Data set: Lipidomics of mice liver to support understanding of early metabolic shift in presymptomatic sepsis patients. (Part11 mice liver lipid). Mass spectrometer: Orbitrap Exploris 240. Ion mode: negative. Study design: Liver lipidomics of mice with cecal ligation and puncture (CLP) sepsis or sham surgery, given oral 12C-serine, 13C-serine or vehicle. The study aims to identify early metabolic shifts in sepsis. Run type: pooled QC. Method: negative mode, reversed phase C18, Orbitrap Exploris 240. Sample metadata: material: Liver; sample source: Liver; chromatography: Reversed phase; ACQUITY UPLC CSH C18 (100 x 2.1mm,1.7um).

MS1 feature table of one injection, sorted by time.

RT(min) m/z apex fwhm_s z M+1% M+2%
6.51 766.096 7.5e5 6 - - -
6.51 1422.264 6.5e5 6 - - -
6.51 742.156 5.6e5 8 - - -
6.52 751.160 1.2e6 8 1 76 70
6.52 203.074 1.1e6 8 - - -
6.52 878.076 8.9e5 6 - - -
6.52 612.133 8.4e5 7 - - -
6.52 785.098 8.2e5 8 - - -
6.52 775.141 4.7e5 5 - - -
6.53 849.123 1.2e6 9 1 61 -
6.53 611.133 1.1e6 7 - - -
6.53 783.099 9.6e5 10 - - -
6.53 786.097 8.3e5 6 1 75 -
6.53 201.071 8.1e5 8 - - -
6.53 740.547 8.0e5 4 - - -
6.53 870.046 6.5e5 7 - - -
6.53 242.944 6.3e5 12 - - -
6.53 440.889 4.6e5 12 - - -
6.53 227.496 4.5e5 8 - - -
6.54 843.148 8.9e5 10 - - -
6.54 816.071 6.6e5 5 - - -
6.54 841.071 6.1e5 6 - - -
6.54 227.492 4.8e5 7 - - -
6.54 461.116 3.8e5 9 - - -
6.55 613.130 5.9e5 8 - - -
6.56 644.126 7.6e5 8 - - -
6.56 784.100 7.3e5 8 - - -
6.56 569.087 6.3e5 8 - - -
6.59 826.099 1.1e6 3 - - -
6.59 571.192 2.9e5 4 - - -
6.59 551.186 2.7e5 5 - - -
6.60 788.546 7.5e5 8 - - -
6.60 569.195 4.5e5 5 - - -
6.62 288.937 3.3e5 8 - - -
6.62 215.868 2.3e5 5 - - -
6.62 563.334 2.2e5 6 - - -
6.62 868.187 1.5e5 5 - - -
6.63 556.218 1.0e6 5 1 37 62
6.63 550.183 6.0e5 5 - - -
6.63 590.333 3.5e5 5 - - -
